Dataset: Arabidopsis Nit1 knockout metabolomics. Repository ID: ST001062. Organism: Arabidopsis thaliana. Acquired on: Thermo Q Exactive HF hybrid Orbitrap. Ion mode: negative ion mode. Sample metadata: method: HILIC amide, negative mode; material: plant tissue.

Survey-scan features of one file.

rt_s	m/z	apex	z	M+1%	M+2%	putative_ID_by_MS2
401	195.810	8.1e6	1	3	-
401	218.030	7.3e6	1	8	2
401	227.140	7.1e6	1	12	-
401	571.131	4.4e6	1	25	7
402	187.037	5.9e6	1	5	32
402	128.034	5.7e6	1	6	-
403	151.060	6.0e6	1	5	-
403	61.987	5.8e6	-	-	-
403	141.066	5.2e6	1	7	-	C6H9N2O2-
404	128.958	6.9e6	1	6	-
404	169.040	4.2e7	1	11	-
415	128.958	1.9e8	1	2	8
415	212.920	1.3e7	1	3	14
416	296.882	3.4e7	1	4	21
416	380.844	1.9e7	1	5	28
416	464.805	9.2e6	1	7	39
416	548.767	5.7e6	1	7	46
433	61.987	6.8e6	-	-	-
433	61.987	6.8e6	-	-	-
433	89.023	5.8e6	-	-	-
436	89.023	1.3e7	-	-	-
436	71.013	5.0e6	-	-	-
438	328.107	1.7e7	1	12	4
438	160.061	1.1e7	1	6	-
438	61.987	3.1e7	-	-	-
440	61.987	4.0e7	-	-	-
442	565.178	7.5e6	1	25	6
442	61.987	6.3e7	-	-	-
442	71.012	1.8e7	-	-	-
442	119.034	1.1e7	-	-	-	C4H7O4-
442	131.034	5.4e6	-	-	-
443	215.032	3.3e7	1	7	32
443	133.050	8.1e6	-	-	-
443	471.151	5.1e6	1	28	5
443	61.987	5.0e7	-	-	-
443	242.052	4.6e7	1	7	2
445	61.987	5.8e7	1	0	-
446	61.987	4.1e7	-	-	-
446	179.055	1.1e8	1	7	1
446	89.023	5.3e7	1	3	1
446	113.023	2.1e7	1	6	-
446	225.061	2.0e7	1	7	-
446	71.013	1.9e7	1	3	-
446	161.045	1.7e7	1	6	1
446	143.034	1.3e7	1	7	-
446	101.023	9.7e6	1	4	1
446	149.045	4.8e6	1	5	-
448	61.987	6.1e7	-	-	-
448	212.059	9.7e6	1	5	4	C6H14NO5S-
450	61.987	2.5e7	-	-	-
452	450.057	9.7e6	1	14	12	(Methylsulfinyl)pentyl glucosinolate, C13H25NO10S3 [M-H]-
452	254.015	5.0e6	1	6	2
454	105.018	8.7e6	-	-	-
455	89.023	2.6e7	-	-	-
456	112.984	4.7e7	1	2	1
456	101.023	1.4e7	1	3	-
457	179.055	9.9e7	1	6	1
457	89.023	4.5e7	1	3	-
457	225.061	3.9e7	1	8	1
457	119.034	2.1e7	1	4	1	C4H7O4-
457	113.023	2.1e7	1	5	-
457	161.045	1.5e7	-	-	-
457	71.013	1.5e7	1	3	-
457	143.034	1.0e7	-	-	-
457	131.034	4.9e6	1	6	4
458	105.018	3.2e7	1	5	1
458	101.023	1.0e7	1	4	-
458	149.045	1.7e8	1	6	1
458	105.018	4.9e7	1	3	1
458	163.060	2.6e7	1	6	1	C6H11O5-
458	128.034	1.5e7	1	6	-
458	221.049	8.7e6	1	8	5	C8H13O5S-
458	285.083	7.7e6	1	11	3
458	308.099	7.3e6	1	11	-
458	329.109	6.2e6	1	13	-
459	175.024	4.3e8	1	7	1
459	436.041	2.5e7	1	15	13
459	210.044	1.7e7	1	7	4
459	323.135	6.1e6	1	11	-
459	87.007	5.8e6	-	-	-
460	133.013	2.4e8	1	5	1	C4H5O5-
460	115.003	2.7e7	1	5	-
460	147.029	5.2e6	1	7	-	C5H7O5-
460	61.987	1.3e7	-	-	-
461	242.052	4.8e6	1	6	-
461	185.021	4.5e6	1	5	-	C4H10O6P-
461	272.063	9.4e6	1	9	-
461	191.055	5.5e6	1	8	-	C7H11O6-
466	61.987	4.9e6	-	-	-
467	130.050	7.3e6	1	5	-
474	61.987	4.4e6	-	-	-
478	133.013	2.1e8	1	0	1	C4H5O5-
478	135.029	1.8e7	1	5	1
478	149.045	1.5e7	1	6	1
478	115.002	1.4e7	1	5	1
478	134.016	9.5e6	1	2	1
478	61.987	6.7e6	-	-	-
479	209.066	5.8e7	1	8	1	C7H13O7-
479	303.072	7.2e6	1	14	3	C12H15O9-
487	305.045	5.8e6	-	-	-
487	110.984	4.9e6	1	1	-
488	118.050	5.4e7	1	4	1
488	208.061	5.5e6	-	-	-
489	116.034	1.1e7	1	4	2
489	191.055	6.4e6	1	8	2	C7H11O6-
489	147.029	5.9e6	1	7	-	C5H7O5-
489	191.019	5.8e6	1	6	-	C6H7O7-
490	161.045	7.3e6	1	7	-
490	119.034	6.1e6	1	5	-	C4H7O4-
495	61.987	7.4e6	-	-	-
496	133.013	1.8e8	1	0	1	C4H5O5-
496	165.040	3.4e7	1	5	1	C5H9O6-
496	179.055	1.3e7	1	7	1
496	115.002	1.2e7	1	5	-
496	135.029	9.6e6	1	5	-
496	61.987	9.4e6	-	-	-
496	149.045	9.0e6	1	6	-
496	134.016	8.2e6	1	2	-
496	173.092	5.4e6	1	9	-
499	387.115	1.6e8	1	15	4
499	404.105	7.6e7	1	14	3
499	341.109	5.7e7	1	13	3
499	475.131	1.4e7	1	19	-
499	683.226	9.4e6	1	27	9
499	507.157	6.6e6	1	21	6
500	231.931	5.3e6	-	-	-
500	115.003	4.7e6	-	-	-
501	224.056	7.2e6	1	12	1
501	566.173	4.4e6	1	25	5
503	376.110	6.3e6	1	11	3
503	313.114	4.6e6	1	12	2
504	189.087	8.2e6	1	8	1	C7H13N2O4-
507	133.013	1.7e8	1	5	1	C4H5O5-
507	115.002	1.2e7	-	-	-
508	245.043	1.5e8	1	6	2
508	209.066	1.4e7	1	8	1	C7H13O7-
508	128.034	1.1e7	1	7	-	C5H6NO3-
508	302.101	9.1e6	1	10	-
508	145.061	6.8e8	1	5	1
508	127.050	2.9e7	1	6	-	C5H7N2O2-
508	402.165	1.1e7	1	14	2
508	291.131	8.8e6	1	14	-	C10H19N4O6-
509	61.987	2.2e7	-	-	-
509	128.034	1.2e7	1	7	-	C5H6NO3-
509	150.092	6.5e6	1	3	-
510	146.045	4.7e7	1	5	1
510	337.078	1.1e8	1	13	2	ascorbyl glucoside, C12H18O11 [M-H]-
511	132.040	3.6e7	1	6	1
512	175.046	1.2e8	1	4	1	C4H8N4O4 [M-H]-
512	351.102	7.2e7	1	8	2	C8H15N8O8-
512	132.040	6.4e7	1	3	-
512	89.034	3.7e7	1	2	-
512	146.045	1.1e7	-	-	-
512	191.019	8.2e6	1	6	1	C6H7O7-
512	74.023	7.8e6	1	3	-
512	72.008	7.7e6	1	1	-
512	177.040	7.0e6	1	7	-
512	147.029	6.4e6	-	-	-	C5H7O5-
513	104.034	1.8e8	1	3	1
513	209.066	1.2e7	1	8	-	C7H13O7-
514	61.987	1.6e7	-	-	-
514	191.055	9.2e6	1	9	-	C7H11O6-
516	115.002	1.1e7	1	4	-
516	131.045	3.9e8	1	0	1
516	113.034	4.5e7	1	4	-
516	61.987	2.9e7	-	-	-
516	114.018	2.1e7	1	4	-	C4H4NO3-
516	132.048	1.8e7	1	1	-
516	95.024	5.3e6	1	4	-
516	285.082	4.5e6	1	10	-
517	115.003	8.3e6	1	5	-
518	149.064	4.4e6	-	-	-
518	146.045	5.0e8	1	8	1	C5H9NO4 [M-H]-
518	147.048	2.9e7	1	2	1
518	488.162	4.3e6	1	21	6
519	146.045	7.6e8	1	6	1	C5H9NO4 [M-H]-
519	128.034	4.6e7	1	6	-	C5H6NO3-
519	102.055	3.8e7	1	5	-
519	315.081	5.3e6	1	12	-
521	134.017	4.4e6	-	-	-
521	195.050	1.5e7	-	-	-	C6H12O7 [M-H]-
521	61.987	7.3e6	-	-	-
522	131.082	9.3e6	1	6	-
522	115.003	4.8e6	-	-	-
522	349.184	4.7e6	1	12	-
522	174.088	2.0e7	1	6	-
523	225.061	2.3e7	1	8	2	C7H13O8-
523	61.987	1.3e7	-	-	-
523	179.055	9.3e6	1	6	1
524	61.987	7.6e6	-	-	-
525	214.048	9.3e6	1	6	2	C5H13NO6P-
526	61.987	5.0e6	-	-	-
528	332.084	6.4e6	1	9	2	C9H18NO12-
529	404.105	5.2e6	1	15	4
529	131.045	5.2e6	-	-	-
529	165.040	8.8e7	1	5	1	C5H9O6-
529	61.987	3.6e7	-	-	-
529	149.045	1.6e7	1	5	1
529	179.055	1.1e7	1	7	1
529	209.066	7.2e6	1	7	1	C7H13O7-
529	135.029	7.1e6	1	4	-
529	124.983	6.4e6	-	-	-
529	104.034	4.8e6	1	3	-
534	61.987	7.4e6	-	-	-
536	306.077	1.6e7	1	11	4
537	267.072	4.3e6	1	10	2
541	242.078	2.8e7	1	10	1	C9H12N3O5-
544	207.051	6.1e6	1	7	-	C7H11O7-
545	132.029	2.0e8	1	4	1
545	195.050	6.7e7	1	7	1	C6H12O7 [M-H]-
545	135.029	4.1e7	1	4	1	C4H7O5-
545	135.048	2.0e7	1	5	2
545	191.019	1.2e7	1	7	1	C6H7O7-
545	88.039	1.0e7	1	4	-
545	237.061	9.9e6	1	10	2	C8H13O8-
545	207.014	9.7e6	1	7	2	C6H7O8-
545	307.115	6.0e6	1	11	2
545	115.002	5.5e6	1	3	-
545	236.023	1.1e7	1	8	4
546	88.039	8.6e6	1	5	-
546	61.987	5.8e6	-	-	-
548	96.968	9.4e7	-	-	-
548	78.958	1.1e7	-	-	-
550	96.968	1.9e8	1	0	1
550	194.946	1.7e8	1	0	2
550	176.935	8.7e7	1	0	1
550	292.924	2.4e7	1	0	3
550	78.958	2.3e7	-	-	-
552	132.029	6.0e6	-	-	-	C4H7NO4 [M-H]-
552	78.958	1.6e7	-	-	-
554	135.029	1.9e7	1	5	1	C4H7O5-
555	61.987	5.9e6	-	-	-
557	61.987	7.0e6	-	-	-
559	61.987	6.2e6	-	-	-
560	61.987	7.2e6	-	-	-
561	96.968	1.7e7	-	-	-
563	61.987	6.9e6	-	-	-
563	191.019	5.3e6	1	7	-	C6H7O7-
564	173.104	1.9e8	1	6	1	C6H14N4O2 [M-H]-
564	195.050	5.9e7	1	7	1	C6H12O7 [M-H]-
564	165.040	4.8e7	1	6	1	C5H9O6-
564	131.081	1.8e7	1	5	-	C5H11N2O2-
564	61.987	1.0e7	-	-	-
564	132.029	1.0e7	1	4	-
564	154.061	9.0e6	1	7	-	histidine, C6H9N3O2 [M-H]-
564	347.216	7.5e6	1	15	-	C12H27N8O4-
566	259.023	6.4e6	1	7	2
567	133.013	3.4e7	1	4	-	C4H5O5-
569	61.987	6.6e6	-	-	-
570	61.987	6.2e6	-	-	-
570	96.968	4.3e6	-	-	-
574	191.019	6.6e6	1	6	-	C6H7O7-
574	61.987	7.7e6	-	-	-
576	61.987	7.4e6	-	-	-
577	61.987	8.2e6	-	-	-
578	61.987	8.3e6	-	-	-
582	61.987	8.8e6	-	-	-
583	259.022	1.7e7	1	7	2
584	61.987	8.1e6	-	-	-
585	333.059	2.0e7	1	10	2
585	61.987	7.3e6	-	-	-
586	112.936	1.4e7	-	-	-
588	61.987	8.4e6	-	-	-
590	61.987	8.9e6	-	-	-
591	61.987	8.6e6	-	-	-
592	96.959	2.8e8	1	0	5
593	96.959	3.3e8	1	0	4
593	194.927	2.1e8	1	0	9
593	216.909	4.7e6	-	-	-
595	61.987	8.1e6	-	-	-
596	61.987	9.2e6	-	-	-
597	133.013	1.0e7	1	5	1	C4H5O5-
599	158.978	2.8e7	1	12	14
600	192.958	2.2e7	1	12	14
600	306.939	8.0e6	1	27	27
600	289.949	6.8e6	1	27	25
600	61.987	1.3e7	-	-	-
601	61.987	1.1e7	-	-	-
603	209.949	3.3e7	1	13	14
603	146.965	6.3e6	-	-	-
604	61.987	1.0e7	-	-	-
605	61.987	1.1e7	-	-	-
605	146.965	7.2e6	-	-	-
608	61.987	1.0e7	1	0	-
613	61.987	1.1e7	-	-	-
614	61.987	1.1e7	-	-	-
614	146.965	9.4e6	-	-	-
617	146.965	8.5e6	-	-	-
622	61.987	8.1e6	-	-	-
623	174.955	1.4e7	1	4	1
624	146.965	1.2e7	1	0	-
624	225.926	9.5e6	1	1	2
625	61.987	8.1e6	-	-	-
626	61.987	8.9e6	-	-	-
634	61.987	8.0e6	-	-	-
640	61.987	8.9e6	1	0	-
642	61.987	9.2e6	-	-	-
648	61.987	9.3e6	-	-	-
651	61.987	9.4e6	-	-	-
656	61.987	9.2e6	-	-	-
656	146.965	6.8e6	-	-	-
657	61.987	9.3e6	-	-	-
660	61.987	8.7e6	-	-	-
665	61.987	8.8e6	-	-	-
666	61.987	9.4e6	-	-	-
670	61.987	9.3e6	-	-	-
675	61.987	9.7e6	-	-	-
677	61.987	9.2e6	-	-	-
679	61.987	9.4e6	-	-	-
680	61.987	9.5e6	-	-	-
682	61.987	9.5e6	-	-	-
685	146.965	4.7e6	-	-	-
686	61.987	9.4e6	-	-	-
691	61.987	9.6e6	-	-	-
692	61.987	9.6e6	-	-	-
697	61.987	9.5e6	-	-	-
700	61.987	9.4e6	-	-	-
701	61.987	9.3e6	-	-	-
704	61.987	1.0e7	-	-	-
706	61.987	1.1e7	-	-	-
707	61.987	9.5e6	-	-	-
709	61.987	1.0e7	-	-	-
710	214.880	1.1e7	-	-	-
710	61.987	1.1e7	-	-	-
713	61.987	1.1e7	-	-	-
715	241.899	1.8e7	-	-	-
715	61.987	1.1e7	-	-	-
721	61.987	1.1e7	-	-	-
722	61.987	1.2e7	-	-	-
723	61.987	1.1e7	-	-	-
723	146.965	7.1e6	-	-	-
725	146.965	6.8e6	-	-	-
726	61.987	1.1e7	-	-	-
732	61.987	1.1e7	-	-	-
735	61.987	1.2e7	-	-	-
735	146.965	8.5e6	-	-	-
735	61.987	1.2e7	-	-	-
738	146.965	8.7e6	-	-	-
739	61.987	1.2e7	-	-	-
742	146.965	9.4e6	-	-	-
742	61.987	1.2e7	-	-	-
743	61.987	1.1e7	-	-	-
744	146.965	1.0e7	-	-	-
748	61.987	1.3e7	-	-	-
751	61.987	1.3e7	-	-	-
752	61.987	1.2e7	-	-	-
755	61.987	1.3e7	-	-	-
756	61.987	1.3e7	-	-	-
758	146.965	1.1e7	-	-	-
759	61.987	1.3e7	-	-	-
764	61.987	1.2e7	-	-	-
764	61.987	1.3e7	-	-	-
764	146.965	1.2e7	-	-	-
766	146.965	1.3e7	-	-	-
768	61.987	1.2e7	-	-	-
771	61.987	1.3e7	-	-	-
771	146.965	1.2e7	-	-	-
773	61.987	1.3e7	-	-	-
775	61.987	1.3e7	-	-	-
776	61.987	1.4e7	-	-	-
780	61.987	1.3e7	-	-	-
781	61.987	1.4e7	-	-	-
781	146.965	1.3e7	-	-	-
785	61.987	1.4e7	-	-	-
788	61.987	1.4e7	-	-	-
789	61.987	1.4e7	-	-	-
793	146.965	1.3e7	-	-	-
794	61.987	1.4e7	-	-	-
796	61.987	1.4e7	-	-	-
796	146.965	1.3e7	-	-	-
797	61.987	1.4e7	-	-	-
798	61.987	1.4e7	-	-	-
799	61.987	1.4e7	1	0	-
800	146.965	1.3e7	1	0	-
802	61.987	1.3e7	-	-	-
804	61.987	1.3e7	-	-	-
805	61.987	1.3e7	-	-	-
806	61.987	1.4e7	-	-	-
806	146.965	1.3e7	-	-	-
808	61.987	1.3e7	-	-	-
810	146.965	1.2e7	-	-	-
810	61.987	1.4e7	-	-	-
812	61.987	1.4e7	-	-	-
813	61.987	1.4e7	-	-	-
815	146.965	1.3e7	-	-	-
817	61.987	1.4e7	-	-	-
818	61.987	1.4e7	-	-	-
821	61.987	1.4e7	-	-	-
822	61.987	1.4e7	-	-	-
825	61.987	1.4e7	-	-	-
828	61.987	1.3e7	-	-	-
828	61.987	1.4e7	-	-	-
828	146.965	1.1e7	-	-	-
829	61.987	1.4e7	-	-	-
830	146.965	1.1e7	-	-	-
832	61.987	1.4e7	-	-	-
832	146.965	1.2e7	-	-	-
834	61.987	1.4e7	-	-	-
836	146.965	1.3e7	-	-	-
836	61.987	1.5e7	-	-	-
